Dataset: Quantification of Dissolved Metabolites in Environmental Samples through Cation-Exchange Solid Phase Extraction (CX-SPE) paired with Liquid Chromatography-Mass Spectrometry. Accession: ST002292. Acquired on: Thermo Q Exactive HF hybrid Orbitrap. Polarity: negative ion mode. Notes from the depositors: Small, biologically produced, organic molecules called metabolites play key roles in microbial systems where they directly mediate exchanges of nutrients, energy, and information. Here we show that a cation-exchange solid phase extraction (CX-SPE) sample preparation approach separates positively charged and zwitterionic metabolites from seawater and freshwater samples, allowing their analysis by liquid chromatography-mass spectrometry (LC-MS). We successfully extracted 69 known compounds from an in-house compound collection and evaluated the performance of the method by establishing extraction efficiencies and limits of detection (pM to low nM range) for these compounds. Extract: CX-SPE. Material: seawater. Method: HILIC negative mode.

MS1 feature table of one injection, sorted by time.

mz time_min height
162.067 3.08 2.5e5
134.071 3.08 2.4e5
108.019 3.08 2.4e5
116.024 3.08 2.3e5
67.029 3.08 2.3e5
210.059 3.08 2.2e5
93.008 3.08 2.2e5
121.040 3.08 2.2e5
162.078 3.08 2.1e5
97.040 3.08 2.1e5
189.078 3.08 2.1e5
149.046 3.08 2.0e5
174.078 3.08 1.7e5
160.051 3.08 1.7e5
161.082 3.08 1.6e5
200.094 3.08 1.6e5
184.062 3.08 1.6e5
190.073 3.08 1.4e5
165.077 3.08 1.4e5
125.035 3.08 1.3e5
160.062 3.08 1.3e5
104.024 3.08 1.3e5
148.062 3.08 1.3e5
161.046 3.08 1.3e5
119.024 3.08 1.3e5
133.040 3.08 1.2e5
204.089 3.08 1.2e5
191.093 3.08 1.2e5
79.029 3.08 1.2e5
225.089 3.08 1.2e5
146.035 3.08 1.1e5
201.078 3.08 1.1e5
164.082 3.08 9.6e4
117.045 3.08 9.5e4
151.062 3.08 9.3e4
188.093 3.08 9.3e4
158.046 3.08 9.2e4
174.067 3.08 9.2e4
98.035 3.08 9.0e4
93.045 3.08 8.7e4
147.031 3.08 8.6e4
152.046 3.08 8.5e4
239.105 3.08 8.3e4
135.030 3.08 7.9e4
203.093 3.08 7.4e4
139.050 3.08 7.3e4
237.089 3.08 6.7e4
230.105 3.08 6.4e4
176.094 3.08 6.0e4
96.044 3.08 5.9e4
199.062 3.08 4.6e4
99.044 3.08 4.5e4
112.051 3.08 3.5e4
99.019 3.09 2.4e5
69.008 3.09 1.8e5
100.039 3.09 1.4e5
76.987 3.09 1.1e5
84.019 3.09 1.1e5
122.024 3.09 1.1e5
94.040 3.09 1.1e5
84.044 3.09 1.0e5
137.046 3.09 8.8e4
138.030 3.09 8.6e4
122.071 3.09 8.4e4
140.046 3.09 8.0e4
243.100 3.09 7.6e4
76.003 3.09 7.0e4
115.050 3.09 6.5e4
200.057 3.09 6.1e4
159.030 3.09 6.0e4
125.071 3.09 5.6e4
228.070 3.09 5.1e4
151.051 3.09 5.1e4
285.271 3.09 4.2e4
126.030 3.09 4.0e4
158.035 3.09 3.9e4
128.053 3.11 1.1e5
169.052 3.11 8.1e4
215.002 3.11 7.2e4
281.249 3.11 5.1e4
74.024 3.13 1.2e5
164.986 3.13 1.2e5
196.065 3.13 1.1e5
227.183 3.13 6.6e4
61.027 3.13 6.4e4
150.030 3.13 5.8e4
82.960 3.13 5.6e4
257.240 3.13 4.2e4
122.054 3.13 4.0e4
192.089 3.13 3.9e4
226.073 3.13 3.8e4
146.975 3.13 3.5e4
110.071 3.14 8.2e4
157.011 3.14 5.1e4
88.003 3.14 4.6e4
162.030 3.14 4.3e4
213.023 3.16 2.0e5
130.057 3.16 6.2e4
265.896 3.16 4.2e4
233.155 3.17 6.2e4
178.054 3.17 4.2e4
250.145 3.17 3.5e4
185.083 3.19 1.4e5
121.059 3.19 7.0e4
229.018 3.19 6.8e4
193.073 3.19 5.4e4
199.097 3.19 5.3e4
196.910 3.19 3.8e4
172.142 3.19 3.5e4
141.000 3.20 1.4e5
126.952 3.20 9.1e4
227.179 3.20 6.7e4
265.157 3.20 4.0e4
108.044 3.20 3.7e4
128.009 3.22 4.8e4
151.006 3.22 4.2e4
225.077 3.22 3.9e4
100.003 3.22 3.6e4
170.101 3.22 3.5e4
212.132 3.23 9.0e4
212.877 3.23 6.5e4
152.034 3.23 4.5e4
87.019 3.23 3.6e4
229.145 3.25 6.9e4
144.056 3.27 2.2e5
202.073 3.27 1.7e5
94.029 3.27 1.7e5
210.078 3.27 1.0e5
183.067 3.27 1.0e5
164.046 3.27 7.5e4
230.043 3.27 6.6e4
241.084 3.27 5.6e4
251.105 3.27 5.0e4
242.105 3.27 4.8e4
147.056 3.27 4.1e4
229.037 3.27 3.7e4
252.100 3.27 3.6e4
231.100 3.27 3.6e4
93.019 3.27 3.5e4
198.078 3.28 2.2e5
119.060 3.28 1.5e5
89.013 3.28 1.4e5
156.056 3.28 8.7e4
148.070 3.28 8.5e4
158.072 3.28 8.5e4
165.040 3.28 5.3e4
158.035 3.28 4.1e4
240.088 3.28 3.8e4
138.019 3.30 2.5e5
129.055 3.30 1.0e5
61.027 3.30 7.9e4
226.017 3.30 4.6e4
208.043 3.30 3.8e4
134.972 3.30 3.6e4
61.001 3.31 2.3e5
212.016 3.31 7.7e4
113.023 3.31 4.1e4
61.017 3.34 9.8e4
114.068 3.34 8.1e4
88.003 3.34 4.4e4
214.018 3.34 4.3e4
207.050 3.34 4.0e4
199.007 3.34 4.0e4
112.069 3.34 4.0e4
285.271 3.34 3.7e4
82.960 3.34 3.6e4
136.039 3.34 3.6e4
221.082 3.34 3.5e4
312.012 3.36 7.6e4
88.039 3.38 5.4e4
160.991 3.39 1.5e5
126.030 3.39 4.4e4
117.928 3.39 4.4e4
170.072 3.39 4.2e4
178.062 3.39 3.8e4
273.076 3.39 3.7e4
96.044 3.39 3.7e4
123.067 3.41 2.0e5
108.019 3.41 2.0e5
200.094 3.41 1.2e5
160.062 3.41 9.3e4
164.046 3.41 6.2e4
123.019 3.41 5.8e4
215.093 3.41 5.0e4
161.046 3.42 1.1e5
69.008 3.42 9.9e4
140.046 3.42 5.9e4
227.174 3.42 5.6e4
151.039 3.42 3.7e4
392.997 3.44 3.9e4
137.994 3.44 3.8e4
61.007 3.44 3.8e4
104.024 3.45 1.8e5
200.002 3.45 1.7e5
61.002 3.47 2.3e5
83.049 3.47 6.0e4
183.992 3.47 4.8e4
138.986 3.48 4.9e4
95.984 3.48 4.2e4
269.103 3.48 3.5e4
79.956 3.50 2.1e5
212.019 3.50 7.9e4
177.981 3.50 7.8e4
162.078 3.52 1.6e5
163.006 3.52 6.0e4
168.030 3.52 5.9e4
87.019 3.52 4.7e4
130.938 3.53 9.1e4
241.218 3.55 4.9e4
185.154 3.55 4.5e4
313.931 3.55 4.0e4
150.921 3.55 3.7e4
382.207 3.55 3.5e4
120.019 3.56 5.2e4
148.923 3.56 3.9e4
214.081 3.58 2.7e5
115.039 3.58 2.7e5
141.074 3.58 9.4e4
227.166 3.58 6.9e4
200.173 3.58 6.4e4
147.019 3.58 5.0e4
66.009 3.59 2.6e5
122.035 3.59 2.6e5
65.997 3.59 2.4e5
107.024 3.59 2.0e5
99.019 3.59 2.0e5
138.066 3.59 1.9e5
108.019 3.59 1.8e5
108.056 3.59 1.8e5
162.078 3.59 1.5e5
173.083 3.59 1.5e5
123.067 3.59 1.5e5
134.071 3.59 1.2e5
160.062 3.59 1.0e5
135.030 3.59 7.9e4
191.057 3.59 4.7e4
153.030 3.59 3.8e4
145.040 3.61 7.4e4
110.043 3.61 7.2e4
121.059 3.61 5.3e4
176.057 3.61 4.5e4
170.101 3.61 3.9e4
61.004 3.63 4.4e4
226.010 3.64 6.1e4
94.962 3.64 3.8e4
202.018 3.64 3.8e4
162.030 3.64 3.8e4
210.932 3.66 9.8e4
242.013 3.66 6.0e4
212.016 3.66 5.3e4
170.072 3.66 5.0e4
216.005 3.66 4.1e4
172.142 3.66 3.9e4
154.014 3.66 3.6e4
61.010 3.67 4.0e4
258.921 3.69 5.3e4
269.103 3.69 4.9e4
110.939 3.69 4.7e4
288.909 3.69 4.1e4
342.135 3.69 3.5e4
167.053 3.70 1.2e5
94.996 3.70 4.1e4
419.187 3.70 3.8e4
127.075 3.72 8.0e4
61.036 3.72 6.4e4
122.035 3.73 2.2e5
148.062 3.73 9.4e4
155.071 3.73 8.3e4
119.024 3.73 8.0e4
139.014 3.73 4.9e4
201.022 3.75 2.6e5
168.999 3.75 5.1e4
115.050 3.75 4.8e4
82.960 3.75 4.8e4
95.984 3.75 4.3e4
111.019 3.77 9.5e4
150.030 3.77 5.0e4
161.035 3.77 4.2e4
139.937 3.77 3.7e4
139.965 3.78 2.3e5
95.024 3.78 2.3e5
79.956 3.78 2.0e5
141.000 3.78 1.5e5
103.039 3.78 1.1e5
171.972 3.78 6.6e4
176.057 3.78 4.5e4
93.972 3.78 3.5e4
123.030 3.78 3.5e4
212.018 3.80 8.2e4
124.001 3.80 4.7e4
93.045 3.80 4.3e4
155.988 3.80 4.2e4
90.009 3.81 2.4e5
89.013 3.81 1.6e5
183.067 3.81 9.8e4
174.067 3.81 7.6e4
115.029 3.81 7.2e4
201.089 3.81 6.1e4
211.073 3.81 5.0e4
215.093 3.81 4.9e4
131.043 3.81 4.4e4
146.046 3.81 4.0e4
205.073 3.81 3.9e4
134.972 3.81 3.8e4
159.030 3.81 3.8e4
218.105 3.81 3.7e4
166.014 3.81 3.5e4
194.076 3.83 1.4e5
187.073 3.83 5.8e4
95.060 3.83 5.5e4
94.962 3.83 4.5e4
207.050 3.83 4.0e4
125.071 3.83 4.0e4
152.034 3.83 3.7e4
200.002 3.84 1.2e5
232.925 3.84 1.2e5
110.975 3.84 7.2e4
313.931 3.84 4.2e4
205.050 3.84 4.1e4
108.995 3.86 3.7e4
162.959 3.88 5.7e4
113.023 3.89 8.7e4
164.035 3.89 7.5e4
328.156 3.89 5.7e4
164.046 3.89 5.5e4
129.030 3.91 4.1e4
122.035 3.92 2.5e5
108.056 3.92 1.9e5
209.999 3.92 1.9e5
162.022 3.92 1.3e5
133.040 3.92 1.1e5
225.089 3.92 1.1e5
134.059 3.92 8.1e4
94.040 3.92 7.3e4
191.057 3.92 4.6e4
138.030 3.92 4.6e4
95.984 3.94 6.0e4
94.963 3.94 4.6e4
195.082 3.94 4.5e4
178.054 3.94 4.0e4
170.101 3.94 3.6e4
127.039 3.94 3.5e4
256.920 3.95 6.8e4
61.017 3.95 6.0e4
167.931 3.95 5.7e4
61.027 3.98 6.5e4
78.973 3.98 4.5e4
183.004 3.98 3.5e4
172.062 4.00 2.1e5
204.089 4.00 1.1e5
228.089 4.00 9.7e4
188.094 4.00 7.4e4
227.159 4.00 5.8e4
146.054 4.00 5.7e4
255.100 4.00 5.6e4
200.057 4.00 5.1e4
205.073 4.00 4.7e4
172.070 4.00 4.2e4
215.068 4.00 4.1e4
241.085 4.00 4.0e4
179.093 4.00 3.9e4
379.138 4.00 3.6e4
168.030 4.02 5.3e4
326.115 4.03 4.9e4
166.093 4.03 3.7e4
155.001 4.05 3.5e4
100.003 4.06 5.7e4
198.954 4.06 4.9e4
61.010 4.06 3.5e4
66.009 4.08 2.5e5
93.008 4.08 1.9e5
108.019 4.08 1.6e5
69.008 4.08 1.3e5
200.094 4.08 1.3e5
76.987 4.08 9.9e4
147.030 4.08 6.4e4
179.057 4.08 5.4e4
99.055 4.08 5.2e4
139.050 4.08 5.1e4
165.040 4.08 4.8e4
312.172 4.08 4.6e4
151.051 4.08 4.0e4
154.061 4.08 3.5e4
167.053 4.09 1.3e5
269.249 4.09 4.7e4
155.018 4.09 4.6e4
239.093 4.09 4.1e4
135.970 4.09 3.9e4
93.045 4.11 3.9e4
113.032 4.11 3.8e4
207.050 4.11 3.6e4
227.155 4.13 5.9e4
256.029 4.13 4.1e4
200.002 4.16 5.3e4
197.009 4.16 4.1e4
122.035 4.17 2.1e5
123.067 4.17 1.7e5
135.067 4.17 1.5e5
134.071 4.17 1.3e5
161.046 4.17 1.0e5
